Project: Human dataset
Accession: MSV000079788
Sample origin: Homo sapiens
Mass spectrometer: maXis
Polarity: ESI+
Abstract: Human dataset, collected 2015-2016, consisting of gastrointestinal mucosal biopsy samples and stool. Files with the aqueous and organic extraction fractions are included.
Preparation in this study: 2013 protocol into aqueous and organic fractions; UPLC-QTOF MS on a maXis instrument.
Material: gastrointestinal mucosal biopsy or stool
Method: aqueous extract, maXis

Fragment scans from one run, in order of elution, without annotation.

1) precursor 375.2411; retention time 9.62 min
-----
95.086; 101
96.083; 101
148.121; 107
160.039; 99
211.988; 101
226.945; 104
239.008; 103
241.065; 101
259.877; 104
266.942; 99
316.199; 101
342.804; 110
355.176; 123
375.240; 999
-----

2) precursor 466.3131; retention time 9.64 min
-----
98.981; 24
155.004; 67
294.305; 999
295.308; 183
312.314; 243
313.317; 47
392.277; 67
448.301; 51
466.312; 76
-----

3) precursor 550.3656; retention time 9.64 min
-----
104.103; 186
105.108; 30
124.997; 37
184.066; 999
185.069; 82
211.906; 33
247.929; 27
258.099; 32
285.940; 53
367.306; 88
461.218; 25
532.357; 51
533.351; 40
550.365; 186
-----

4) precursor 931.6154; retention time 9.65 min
-----
155.004; 73
294.303; 351
295.306; 72
312.313; 108
313.316; 43
339.280; 36
392.280; 49
423.267; 39
448.302; 173
449.302; 54
466.311; 999
467.315; 293
468.315; 62
505.175; 36
-----

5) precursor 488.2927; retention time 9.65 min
-----
168.950; 159
176.986; 436
184.924; 127
202.934; 126
240.946; 331
264.886; 125
282.895; 122
294.305; 242
339.213; 113
427.233; 132
445.251; 999
445.313; 124
446.254; 222
488.292; 122
-----

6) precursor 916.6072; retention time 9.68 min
-----
129.103; 42
155.013; 56
155.101; 44
283.262; 62
294.316; 307
312.327; 177
313.332; 46
339.289; 54
392.296; 90
448.318; 226
449.322; 98
466.331; 999
467.335; 373
468.337; 39
-----

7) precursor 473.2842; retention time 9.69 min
-----
134.987; 258
135.122; 23
150.950; 34
176.999; 38
209.029; 137
331.201; 45
339.304; 338
340.309; 70
341.315; 25
379.299; 75
441.254; 37
442.257; 24
455.277; 47
473.284; 999
-----

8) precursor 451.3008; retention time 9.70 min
-----
107.090; 27
109.105; 34
113.005; 627
121.107; 47
135.122; 45
149.138; 34
169.033; 999
170.036; 42
187.045; 77
247.252; 32
265.263; 44
339.304; 953
340.307; 207
341.311; 40
-----

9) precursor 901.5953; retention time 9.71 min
-----
113.005; 88
169.033; 903
170.036; 65
187.045; 85
265.264; 65
339.304; 999
340.307; 185
433.290; 284
434.292; 57
-----

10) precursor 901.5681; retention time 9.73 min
-----
113.001; 85
169.028; 999
170.031; 34
187.039; 117
265.255; 59
283.265; 28
339.293; 954
340.296; 246
341.299; 20
433.276; 332
434.279; 68
435.281; 20
-----

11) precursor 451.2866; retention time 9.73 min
-----
95.086; 28
107.087; 30
109.103; 32
113.001; 605
121.103; 45
135.119; 57
149.134; 30
169.028; 999
170.032; 37
187.039; 87
247.244; 26
265.254; 57
339.293; 960
340.295; 192
-----

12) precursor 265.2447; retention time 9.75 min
-----
92.057; 107
118.917; 512
136.927; 727
137.008; 144
140.007; 111
140.992; 108
144.060; 113
144.928; 155
150.942; 999
154.939; 192
168.951; 899
186.961; 434
204.971; 140
210.963; 102
-----

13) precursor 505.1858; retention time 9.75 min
-----
184.067; 98
184.924; 392
194.920; 142
202.934; 354
222.939; 129
240.948; 999
241.950; 115
258.957; 305
337.171; 196
355.182; 236
431.151; 134
449.160; 92
487.177; 269
505.185; 178
-----

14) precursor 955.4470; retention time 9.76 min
-----
240.949; 179
333.919; 128
334.928; 378
339.279; 667
340.283; 187
351.930; 380
449.162; 213
487.175; 697
488.177; 202
504.179; 146
505.185; 999
506.188; 321
507.186; 293
599.163; 256
-----

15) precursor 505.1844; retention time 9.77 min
-----
184.924; 350
194.919; 107
202.933; 321
210.937; 112
222.939; 183
240.947; 999
241.949; 96
242.951; 122
258.958; 302
337.172; 155
355.181; 230
449.162; 191
487.176; 219
505.185; 136
-----

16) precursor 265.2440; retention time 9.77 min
-----
93.066; 105
118.917; 517
136.925; 370
150.941; 999
154.937; 262
154.956; 122
160.990; 96
168.952; 915
186.962; 251
190.954; 107
204.976; 118
224.974; 173
242.982; 118
249.066; 112
-----

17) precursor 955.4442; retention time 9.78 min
-----
240.948; 227
333.920; 177
334.926; 340
339.278; 624
340.280; 165
351.928; 204
449.161; 151
487.174; 652
504.179; 247
505.185; 999
506.188; 282
507.186; 202
599.164; 262
616.162; 195
-----

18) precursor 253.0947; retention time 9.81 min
-----
107.084; 144
115.958; 221
117.955; 196
118.891; 176
154.915; 440
164.909; 233
166.914; 159
170.909; 329
182.927; 216
184.923; 999
187.931; 180
192.924; 151
194.917; 364
202.933; 770
-----

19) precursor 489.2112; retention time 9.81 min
-----
136.924; 155
150.941; 355
168.951; 203
206.964; 249
210.960; 180
224.975; 249
242.985; 155
320.317; 999
338.329; 262
339.204; 168
418.289; 226
474.314; 231
475.193; 254
476.206; 164
-----

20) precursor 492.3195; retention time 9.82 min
-----
98.981; 112
118.913; 68
150.940; 176
155.003; 112
168.947; 145
196.069; 77
242.983; 79
320.315; 999
321.318; 143
338.323; 248
339.329; 79
418.292; 118
449.212; 69
474.312; 149
-----

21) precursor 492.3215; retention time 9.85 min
-----
144.072; 141
150.940; 165
156.956; 129
166.081; 130
168.947; 150
184.067; 122
186.961; 187
320.315; 999
321.319; 331
338.328; 345
339.328; 139
418.288; 133
463.207; 118
492.327; 130
-----

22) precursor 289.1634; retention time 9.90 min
-----
106.062; 58
115.956; 23
167.070; 32
180.078; 77
181.082; 25
182.092; 111
183.099; 122
197.103; 226
198.111; 999
199.115; 138
287.149; 21
289.161; 127
-----

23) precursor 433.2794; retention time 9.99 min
-----
97.900; 147
111.121; 154
113.002; 568
134.986; 232
169.030; 999
171.037; 142
191.008; 130
288.894; 132
296.922; 152
340.296; 142
371.200; 179
371.274; 149
431.264; 277
433.278; 162
-----

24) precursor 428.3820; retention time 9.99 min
-----
113.002; 169
123.118; 87
134.983; 85
145.108; 110
151.021; 86
169.025; 131
191.010; 94
198.014; 72
311.298; 83
369.307; 187
370.316; 87
371.194; 156
381.742; 70
428.382; 999
-----

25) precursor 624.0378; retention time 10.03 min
-----
393.973; 33
455.990; 23
475.997; 35
477.993; 46
540.010; 122
558.019; 45
622.035; 999
624.038; 22
-----

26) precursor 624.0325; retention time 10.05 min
-----
393.969; 32
413.975; 22
455.986; 23
475.992; 30
477.988; 45
540.004; 123
558.014; 41
622.029; 999
624.030; 31
-----

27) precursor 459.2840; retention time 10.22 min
-----
74.100; 177
109.107; 175
113.965; 458
125.988; 165
191.006; 237
296.936; 199
297.189; 436
315.196; 443
363.283; 362
365.294; 407
415.141; 165
433.902; 180
457.269; 999
459.283; 489
-----

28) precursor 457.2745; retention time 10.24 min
-----
113.000; 169
122.116; 150
134.985; 217
152.946; 146
168.960; 188
191.012; 516
262.940; 190
297.190; 347
315.203; 247
335.171; 276
363.296; 253
365.296; 192
421.494; 163
457.275; 999
-----

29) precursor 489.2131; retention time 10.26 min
-----
95.053; 267
179.053; 209
184.932; 809
194.926; 273
202.943; 999
207.086; 224
222.946; 470
238.950; 190
240.960; 485
258.972; 275
377.217; 238
433.183; 616
434.183; 316
489.216; 252
-----

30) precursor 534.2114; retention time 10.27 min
-----
184.930; 631
185.938; 353
202.943; 482
208.934; 448
226.944; 688
229.928; 530
237.939; 519
240.957; 467
244.955; 486
254.937; 679
255.947; 999
267.948; 320
272.950; 376
273.954; 420
-----
